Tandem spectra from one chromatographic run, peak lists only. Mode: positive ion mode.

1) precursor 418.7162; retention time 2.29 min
peak_mz: 72.081 91.055 112.089 119.048 136.075 137.079 147.042 158.093 159.112 171.113 175.119 178.087 187.107 195.077 199.106 214.117 223.106 233.093 251.102 259.140 276.168 279.099 301.150 356.193 357.197 373.219 374.224
Rel. Int.: 50 61 31 102 999 99 32 32 160 47 141 56 47 53 45 38 118 45 56 101 36 44 32 162 36 177 45

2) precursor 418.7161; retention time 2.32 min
peak_mz: 70.066 72.083 87.055 91.055 110.070 112.086 114.088 119.049 120.082 129.102 136.051 136.075 137.077 147.042 155.079 158.094 159.112 171.114 175.119 178.085 187.108 195.075 206.101 212.109 223.109 227.110 233.091 251.103 254.117 259.142 260.143 276.163 313.188 356.189 357.190 373.220
Rel. Int.: 38 31 59 57 41 40 35 131 62 79 34 999 112 32 39 40 140 38 211 66 59 43 45 46 108 31 54 70 33 89 38 44 38 128 36 143

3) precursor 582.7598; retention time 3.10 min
peak_mz: 86.096 87.056 104.052 110.070 112.086 120.078 129.100 132.100 136.074 137.076 143.079 144.082 169.131 171.076 173.127 183.107 187.104 191.081 192.086 197.125 201.119 211.139 212.092 219.076 220.078 229.115 230.073 247.069 247.125 254.119 334.103 351.131 385.186 463.213 472.221 500.216
Rel. Int.: 114 36 124 41 38 63 91 140 97 36 999 92 111 40 35 33 44 716 49 113 113 33 50 178 31 88 54 44 200 58 77 31 32 39 37 72

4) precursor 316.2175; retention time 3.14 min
peak_mz: 86.095 87.099 110.070 118.063 120.078 129.101 130.063 132.099 133.100 141.099 144.078 146.057 147.061 157.131 159.088 170.057 185.125 188.067 189.070 203.135 205.093
Rel. Int.: 683 39 68 52 31 43 57 414 30 43 128 372 32 306 214 65 63 999 68 156 92

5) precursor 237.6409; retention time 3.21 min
peak_mz: 70.065 97.075 98.058 112.086 115.052 116.058 117.055 118.061 120.075 125.067 130.062 131.067 132.078 133.082 141.063 142.063 143.068 144.080 153.064 159.089 160.091 167.084 170.057 171.061 175.116 201.093 230.119
Rel. Int.: 95 34 55 69 295 85 163 39 36 77 382 44 508 32 62 322 92 76 102 232 36 31 999 60 85 33 31

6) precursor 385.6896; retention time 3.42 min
peak_mz: 83.059 84.044 86.096 103.055 110.069 111.073 120.079 121.077 122.069 129.099 130.062 130.102 138.064 144.079 159.089 160.093 166.059 170.058 173.126 178.130 188.065 200.141 202.086 223.156 233.135 234.127 239.145 251.146 252.158 290.155 296.147 303.095 320.167 321.165 324.139 338.177
Rel. Int.: 35 48 321 35 999 72 234 33 70 154 93 46 35 96 240 52 88 70 95 37 37 44 37 45 46 48 40 90 39 59 140 76 140 44 56 184

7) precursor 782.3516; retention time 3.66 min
peak_mz: 120.079 147.073 157.059 175.069 205.095 207.109 226.078 235.103 244.089 262.099 304.123 313.110 331.119 332.125 349.134 364.145 379.204 391.156 436.224 437.226 450.192 460.179 468.201 478.189 496.199 583.286 608.289 640.310 641.311 695.316 695.820 727.341 728.340 773.345 773.850 782.350
Rel. Int.: 579 494 572 761 149 373 360 208 999 235 293 541 971 163 293 149 192 145 616 160 239 283 254 349 151 154 243 434 180 145 182 393 204 192 222 913

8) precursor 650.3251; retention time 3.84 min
peak_mz: 72.082 86.096 120.078 129.101 130.062 132.081 136.074 143.116 155.079 159.090 160.090 166.085 169.095 170.059 171.062 171.111 183.148 185.093 187.086 204.111 215.118 231.111 276.131 277.117 278.118 287.149 294.142 298.118 299.121 315.143 316.147 357.190 446.167 463.196 480.217 485.249
Rel. Int.: 43 98 91 116 45 51 59 182 45 999 64 52 44 152 41 80 43 40 110 197 59 62 250 150 40 47 143 135 42 308 103 118 102 79 110 49

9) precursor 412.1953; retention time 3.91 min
peak_mz: 70.066 84.080 102.054 103.053 104.052 115.088 120.079 121.083 129.101 130.066 132.079 157.057 158.098 159.090 160.090 170.059 175.117 180.101 188.068 203.121 226.104 233.114 240.125 249.122 254.121 270.119 275.126 288.135 299.139 326.156 344.170 361.195 362.203
Rel. Int.: 30 40 37 67 55 32 999 77 47 59 49 72 204 239 31 53 86 143 33 184 49 104 56 33 73 64 77 55 32 67 89 111 30

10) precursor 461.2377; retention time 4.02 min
peak_mz: 84.081 86.095 110.071 120.081 126.023 129.102 130.065 132.078 136.074 142.061 146.116 159.090 160.092 169.058 170.059 170.092 171.062 187.083 197.128 216.100 217.102 225.102 243.111 253.158 257.150 270.194 271.105 272.107 288.133 299.101 316.125
Rel. Int.: 47 133 110 146 75 282 508 136 89 70 196 999 133 46 740 95 108 109 178 592 131 105 171 53 140 53 136 55 108 117 106

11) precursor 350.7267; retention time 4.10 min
peak_mz: 86.096 112.086 115.086 130.063 132.079 132.102 157.110 159.091 160.094 168.080 170.057 185.103 194.117 198.126 211.141 212.146 225.168 253.164 254.168 255.146 270.190 271.189 272.170 298.164 315.190 326.158 343.185
Rel. Int.: 232 109 38 198 78 36 54 394 51 30 32 301 47 92 125 33 30 999 110 37 285 58 40 91 40 39 67

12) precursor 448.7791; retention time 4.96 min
peak_mz: 121.098 133.061 133.099 135.115 147.116 149.130 159.116 161.126 173.130 177.126 181.123 185.133 195.138 199.146 255.207 269.107 337.248 355.262 356.260 373.268 401.249 410.255 411.217 419.260 429.230 430.229 431.240 437.768 446.281 446.780 447.239
Rel. Int.: 48 34 58 44 47 43 144 30 31 44 38 32 53 31 32 30 44 134 60 40 41 35 53 67 269 98 36 41 67 59 999

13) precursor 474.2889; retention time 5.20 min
peak_mz: 107.085 129.102 147.119 159.114 213.160 215.177 245.152 259.168 261.187 270.148 273.183 319.239 337.253 355.262 356.265 357.262 373.271 374.272 401.756 411.218 417.234 429.224 430.223 431.274 432.275 447.236 448.240 465.249 466.254 467.241
Rel. Int.: 46 39 32 45 44 37 47 42 40 56 45 43 52 796 259 61 230 49 33 101 57 90 62 404 91 389 144 999 367 51

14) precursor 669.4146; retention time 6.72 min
peak_mz: 234.192 669.415
Rel. Int.: 10 999

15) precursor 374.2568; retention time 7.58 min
peak_mz: 81.070 93.069 95.086 98.975 109.102 112.028 121.032 123.114 131.001 133.100 137.130 149.012 149.132 167.022 197.120 206.127 223.048 243.145 245.226 263.236 319.193 320.204 337.205 338.207 355.214
Rel. Int.: 62 39 104 31 34 138 34 34 380 72 34 397 35 241 77 54 107 36 31 45 198 33 999 173 111

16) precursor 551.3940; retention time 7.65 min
peak_mz: 95.084 109.100 123.116 131.001 149.011 167.022 197.118 206.124 207.128 223.050 243.143 263.236 319.194 320.197 337.203 337.272 338.207 338.277 355.214 374.256 374.758 375.260 393.230
Rel. Int.: 46 60 31 153 205 118 340 314 34 57 169 97 160 37 725 67 145 47 114 999 555 137 89

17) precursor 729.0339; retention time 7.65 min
peak_mz: 197.119 206.124 243.143 337.204 374.257 374.759 375.260 377.265 378.268
Rel. Int.: 53 54 41 65 560 267 86 999 177

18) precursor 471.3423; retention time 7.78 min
peak_mz: 151.075 321.276 471.344
Rel. Int.: 83 119 999

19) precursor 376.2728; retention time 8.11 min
peak_mz: 69.071 81.072 95.085 112.027 121.033 121.100 131.001 135.115 149.012 149.129 167.026 207.134 223.046 244.150 321.210 339.221 339.292 340.230 357.229 358.229
Rel. Int.: 57 64 57 134 58 53 186 78 185 87 111 74 214 102 290 999 53 136 396 113

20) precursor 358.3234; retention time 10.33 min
peak_mz: 115.964 161.096 203.142 205.158 217.158 219.175 220.177 273.220 343.299 344.305
Rel. Int.: 34 67 147 70 59 999 184 95 134 55

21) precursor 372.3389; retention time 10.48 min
peak_mz: 177.129 217.160 233.190 234.193
Rel. Int.: 35 247 999 141

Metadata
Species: Mus musculus
Mass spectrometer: impact
Preparation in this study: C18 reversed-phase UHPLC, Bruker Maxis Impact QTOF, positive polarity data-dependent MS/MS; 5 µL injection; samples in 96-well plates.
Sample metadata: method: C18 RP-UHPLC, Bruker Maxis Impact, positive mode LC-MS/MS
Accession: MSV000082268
